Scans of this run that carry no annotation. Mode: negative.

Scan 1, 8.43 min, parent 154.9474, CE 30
```
(59.0138; 999)
(113.0609; 42)
(154.9473; 525)
```

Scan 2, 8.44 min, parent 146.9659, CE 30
```
(61.9883; 999)
```

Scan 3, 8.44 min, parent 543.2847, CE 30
```
(59.0138; 48)
(61.9883; 561)
(154.9472; 999)
(155.9469; 91)
(172.9578; 100)
(483.2637; 218)
(484.2652; 88)
```

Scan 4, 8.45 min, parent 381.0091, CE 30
```
(59.0138; 184)
(61.9883; 192)
(174.9923; 112)
(217.0028; 999)
(218.0061; 72)
(283.2640; 95)
```

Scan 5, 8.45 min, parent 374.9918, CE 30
```
(59.0138; 370)
(61.9883; 49)
(174.9923; 166)
(217.0028; 999)
(218.0064; 68)
(226.9868; 76)
(274.8813; 64)
(292.8918; 42)
(314.8731; 79)
```

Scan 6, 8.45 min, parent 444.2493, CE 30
```
(359.1535; 999)
(360.1548; 364)
(361.1519; 214)
(427.2160; 455)
(428.2177; 225)
(429.2132; 107)
(444.2478; 52)
```

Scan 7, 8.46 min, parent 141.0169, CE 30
```
(59.0138; 999)
```

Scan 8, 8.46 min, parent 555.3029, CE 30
```
(59.0138; 95)
(61.9883; 149)
(208.9762; 166)
(210.9552; 82)
(226.9868; 999)
(227.9871; 155)
(244.9980; 61)
(447.2407; 47)
(465.2529; 479)
(466.2553; 195)
(555.3016; 96)
```

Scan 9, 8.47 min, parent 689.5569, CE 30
```
(61.9883; 235)
(283.2641; 999)
(284.2675; 178)
```

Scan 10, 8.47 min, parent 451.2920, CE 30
```
(59.0137; 378)
(61.9882; 759)
(76.9703; 190)
(91.9168; 327)
(94.9804; 869)
(165.8961; 209)
(283.2653; 426)
(306.0906; 182)
(405.2885; 999)
(406.2898; 267)
```

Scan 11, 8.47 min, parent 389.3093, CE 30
```
(59.0138; 999)
```

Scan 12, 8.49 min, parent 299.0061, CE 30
```
(59.0138; 549)
(174.9923; 240)
(217.0027; 999)
(218.0061; 76)
(297.1527; 78)
(297.2430; 41)
```

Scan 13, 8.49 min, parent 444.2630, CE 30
```
(59.0136; 59)
(61.9882; 41)
(91.9167; 42)
(359.1534; 999)
(360.1552; 422)
(361.1526; 182)
(427.2161; 459)
(428.2179; 224)
(429.2155; 93)
```

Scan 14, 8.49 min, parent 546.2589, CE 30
```
(59.0138; 127)
(61.9883; 999)
(141.0168; 129)
(154.9472; 142)
(155.9468; 50)
(156.9432; 52)
(463.2776; 45)
```

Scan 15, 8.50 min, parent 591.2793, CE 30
```
(59.0138; 111)
(61.9883; 406)
(68.9957; 388)
(112.9856; 999)
(183.1035; 46)
(185.0280; 69)
(185.1547; 73)
(226.9868; 259)
(227.9879; 67)
(465.2530; 155)
(466.2549; 43)
(555.3046; 99)
(556.3068; 42)
```

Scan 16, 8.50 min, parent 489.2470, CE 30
```
(82.9541; 999)
(84.9512; 75)
```

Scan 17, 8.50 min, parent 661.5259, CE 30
```
(61.9883; 78)
(255.2328; 999)
(256.2363; 143)
```

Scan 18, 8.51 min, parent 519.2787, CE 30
```
(68.9957; 320)
(112.9855; 999)
```

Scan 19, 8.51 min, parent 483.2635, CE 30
```
(59.0137; 105)
(61.9883; 130)
(78.9189; 63)
(154.9472; 999)
(155.9467; 86)
(172.9578; 135)
(483.2621; 92)
```

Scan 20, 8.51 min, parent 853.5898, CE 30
```
(61.9883; 66)
(465.2528; 999)
(466.2548; 306)
(793.5702; 128)
(794.5717; 97)
```

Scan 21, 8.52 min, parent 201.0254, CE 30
```
(59.0138; 999)
(157.0355; 70)
(159.0146; 45)
(174.9924; 54)
(201.0254; 178)
```

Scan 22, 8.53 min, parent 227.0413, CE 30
```
(59.0138; 999)
```

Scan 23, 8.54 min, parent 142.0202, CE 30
```
(59.0138; 999)
```

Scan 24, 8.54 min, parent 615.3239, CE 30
```
(208.9761; 112)
(210.9555; 47)
(226.9867; 999)
(227.9868; 183)
(244.9970; 44)
(465.2528; 509)
(466.2548; 195)
(555.3026; 259)
(556.3047; 137)
```

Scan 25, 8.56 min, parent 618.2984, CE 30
```
(61.9883; 999)
(226.9868; 144)
(227.9870; 97)
(228.9836; 103)
(466.2548; 78)
(467.2527; 74)
(556.3053; 41)
(557.3013; 48)
```

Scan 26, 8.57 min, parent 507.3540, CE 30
```
(59.0138; 999)
(405.2863; 99)
(447.3332; 73)
```

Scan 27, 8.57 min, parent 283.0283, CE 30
```
(59.0138; 543)
(174.9919; 52)
(201.0253; 999)
(202.0266; 223)
(202.9866; 108)
(217.0022; 73)
(281.2488; 366)
```

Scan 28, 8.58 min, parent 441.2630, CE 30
```
(59.0137; 801)
(61.9882; 999)
(75.0433; 344)
(80.9361; 360)
(163.0085; 321)
(398.7599; 323)
```

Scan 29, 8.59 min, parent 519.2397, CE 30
```
(68.9957; 353)
(112.9856; 999)
```

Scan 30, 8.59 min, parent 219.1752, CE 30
```
(59.0138; 770)
(60.0171; 100)
(61.9882; 44)
(174.9923; 299)
(175.9955; 75)
(178.9852; 42)
(217.0028; 159)
(219.1752; 999)
```

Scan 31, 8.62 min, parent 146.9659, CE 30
```
(61.9883; 999)
```

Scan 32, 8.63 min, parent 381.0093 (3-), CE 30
```
(174.9924; 64)
(217.0028; 999)
(218.0064; 79)
(283.2642; 81)
(299.0058; 44)
```

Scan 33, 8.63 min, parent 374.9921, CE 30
```
(59.0138; 377)
(174.9923; 159)
(217.0028; 999)
(218.0065; 72)
(226.9870; 51)
(274.8818; 50)
(314.8734; 72)
```

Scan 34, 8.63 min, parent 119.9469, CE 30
```
(59.0138; 267)
(61.9883; 999)
(93.0346; 128)
```

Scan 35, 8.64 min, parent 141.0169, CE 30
```
(59.0138; 999)
```

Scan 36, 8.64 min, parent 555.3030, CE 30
```
(59.0138; 90)
(61.9883; 82)
(208.9760; 179)
(210.9553; 103)
(226.9867; 999)
(227.9870; 156)
(244.9971; 72)
(447.2425; 61)
(465.2529; 500)
(466.2543; 192)
(555.3025; 95)
```

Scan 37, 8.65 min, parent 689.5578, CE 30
```
(61.9883; 211)
(283.2641; 999)
(284.2675; 169)
```

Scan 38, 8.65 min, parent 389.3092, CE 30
```
(59.0138; 999)
```

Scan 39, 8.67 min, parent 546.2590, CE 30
```
(59.0138; 172)
(61.9883; 999)
(112.9857; 41)
(141.0168; 165)
(154.9473; 179)
(155.9468; 74)
(156.9433; 64)
(217.0028; 41)
(463.2774; 76)
(505.2868; 44)
```

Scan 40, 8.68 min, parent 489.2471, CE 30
```
(80.9168; 41)
(82.9541; 999)
(84.9512; 82)
```

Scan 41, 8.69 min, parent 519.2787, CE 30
```
(68.9957; 342)
(112.9856; 999)
```

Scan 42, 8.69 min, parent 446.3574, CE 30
```
(59.0138; 999)
(61.9882; 49)
(405.2856; 93)
```

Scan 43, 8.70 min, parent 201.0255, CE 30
```
(59.0138; 999)
(157.0355; 81)
(174.9922; 43)
(199.1699; 41)
(201.0254; 179)
```

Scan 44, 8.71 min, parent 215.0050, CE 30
```
(59.0138; 999)
(154.9471; 130)
(174.9924; 572)
```

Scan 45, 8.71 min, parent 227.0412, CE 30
```
(59.0138; 999)
```

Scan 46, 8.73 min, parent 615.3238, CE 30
```
(208.9760; 113)
(210.9554; 57)
(226.9867; 999)
(227.9868; 169)
(465.2529; 496)
(466.2548; 188)
(555.3027; 244)
(556.3045; 131)
```

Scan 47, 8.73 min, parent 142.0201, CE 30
```
(59.0138; 999)
```

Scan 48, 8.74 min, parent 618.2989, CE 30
```
(61.9883; 999)
(226.9867; 136)
(227.9868; 85)
(228.9837; 89)
(466.2543; 69)
(467.2524; 59)
(557.3024; 40)
```

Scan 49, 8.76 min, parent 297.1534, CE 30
```
(59.0138; 427)
(174.9923; 200)
(217.0028; 999)
(297.1528; 240)
```

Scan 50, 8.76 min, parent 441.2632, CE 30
```
(59.0135; 894)
(61.9880; 999)
(68.0475; 487)
(99.9475; 495)
(155.9480; 555)
(202.8162; 659)
(217.0035; 734)
(229.2155; 578)
(393.7404; 727)
```

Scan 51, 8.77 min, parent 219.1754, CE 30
```
(59.0138; 879)
(60.0171; 100)
(61.9883; 71)
(174.9923; 364)
(175.9958; 98)
(178.9853; 49)
(217.0027; 164)
(219.1752; 999)
```

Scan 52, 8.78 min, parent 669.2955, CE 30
```
(59.0138; 43)
(61.9882; 46)
(68.9957; 352)
(112.9855; 999)
```

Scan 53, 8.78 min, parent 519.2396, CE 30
```
(68.9957; 342)
(112.9856; 999)
(159.0844; 106)
```

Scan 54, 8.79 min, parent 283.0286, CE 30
```
(59.0138; 555)
(91.9186; 55)
(157.0353; 73)
(201.0253; 999)
(202.0271; 181)
(202.9869; 128)
(217.0029; 54)
(281.2479; 206)
```

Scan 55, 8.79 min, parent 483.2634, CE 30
```
(59.0138; 115)
(61.9883; 121)
(78.9188; 61)
(154.9472; 999)
(155.9467; 96)
(172.9577; 132)
(483.2628; 66)
```

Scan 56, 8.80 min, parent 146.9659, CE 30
```
(61.9883; 999)
```

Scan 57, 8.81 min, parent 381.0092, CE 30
```
(59.0137; 180)
(61.9883; 152)
(174.9923; 137)
(217.0028; 999)
(218.0060; 61)
(283.2641; 72)
```

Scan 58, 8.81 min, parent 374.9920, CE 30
```
(59.0138; 368)
(174.9923; 195)
(217.0028; 999)
(218.0063; 73)
(226.9865; 47)
(274.8806; 41)
(314.8728; 52)
```

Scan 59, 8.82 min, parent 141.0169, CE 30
```
(59.0138; 999)
```

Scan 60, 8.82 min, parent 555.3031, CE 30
```
(59.0138; 68)
(61.9883; 64)
(208.9760; 178)
(210.9555; 96)
(226.9867; 999)
(227.9871; 160)
(244.9967; 49)
(447.2442; 41)
(465.2528; 500)
(466.2548; 185)
(555.3021; 101)
```

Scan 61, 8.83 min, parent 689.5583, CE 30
```
(61.9883; 169)
(283.2642; 999)
(284.2676; 167)
```

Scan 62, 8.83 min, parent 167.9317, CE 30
```
(61.9883; 727)
(76.9700; 246)
(82.9541; 999)
(84.9512; 93)
(94.9806; 122)
(125.0971; 212)
(149.0094; 246)
(150.9887; 123)
(153.0064; 82)
(166.0508; 85)
```

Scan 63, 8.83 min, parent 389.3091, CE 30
```
(59.0138; 999)
```

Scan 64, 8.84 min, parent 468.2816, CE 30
```
(59.0138; 831)
(60.0172; 63)
(61.9883; 999)
(406.2885; 103)
(407.2862; 78)
```

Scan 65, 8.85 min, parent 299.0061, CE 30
```
(59.0138; 532)
(174.9923; 240)
(217.0028; 999)
(218.0061; 82)
(297.1527; 73)
```

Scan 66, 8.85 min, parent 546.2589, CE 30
```
(59.0138; 185)
(61.9883; 999)
(141.0168; 176)
(154.9473; 195)
(155.9469; 64)
(156.9435; 85)
(463.2767; 71)
(484.2660; 46)
(505.2876; 46)
```

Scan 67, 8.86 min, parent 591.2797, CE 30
```
(59.0137; 93)
(61.9883; 281)
(68.9957; 360)
(112.9856; 999)
(185.0279; 57)
(185.1181; 65)
(185.1548; 57)
(226.9867; 355)
(227.9871; 55)
(465.2524; 177)
(466.2564; 68)
(555.3005; 110)
(556.3018; 41)
```

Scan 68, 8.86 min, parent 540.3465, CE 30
```
(59.0138; 643)
(61.9883; 999)
(389.2537; 76)
(478.3274; 88)
(479.3245; 89)
```

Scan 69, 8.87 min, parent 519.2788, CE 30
```
(68.9957; 380)
(112.9856; 999)
(159.0844; 61)
(459.3274; 44)
```

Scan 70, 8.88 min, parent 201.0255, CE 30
```
(59.0138; 999)
(157.0355; 87)
(159.0148; 44)
(174.9923; 44)
(199.1698; 42)
(201.0254; 182)
```

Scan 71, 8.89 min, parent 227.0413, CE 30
```
(59.0138; 999)
```

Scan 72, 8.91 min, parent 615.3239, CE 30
```
(208.9760; 113)
(210.9552; 60)
(226.9868; 999)
(227.9867; 167)
(465.2529; 538)
(466.2543; 190)
(555.3029; 242)
(556.3043; 131)
```

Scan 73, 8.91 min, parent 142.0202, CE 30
```
(59.0138; 999)
```

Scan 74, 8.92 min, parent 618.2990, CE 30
```
(61.9883; 999)
(226.9868; 175)
(227.9869; 108)
(228.9836; 123)
(465.2526; 50)
(466.2549; 88)
(467.2528; 97)
(556.3054; 50)
(557.3030; 56)
```

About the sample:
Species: Homo sapiens
Mass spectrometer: Thermo Q Exactive Orbitrap
Preparation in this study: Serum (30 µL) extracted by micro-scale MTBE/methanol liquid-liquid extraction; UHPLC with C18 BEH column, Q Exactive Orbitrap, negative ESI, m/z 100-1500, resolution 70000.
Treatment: placebo
Clinical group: healthy control
Material: blood serum
Sample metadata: sample source: Blood serum; chromatography: Reversed phase; ACQUITY UPLC BEH C18 (50 x 2.1 mm, 1.7 µm)
Study: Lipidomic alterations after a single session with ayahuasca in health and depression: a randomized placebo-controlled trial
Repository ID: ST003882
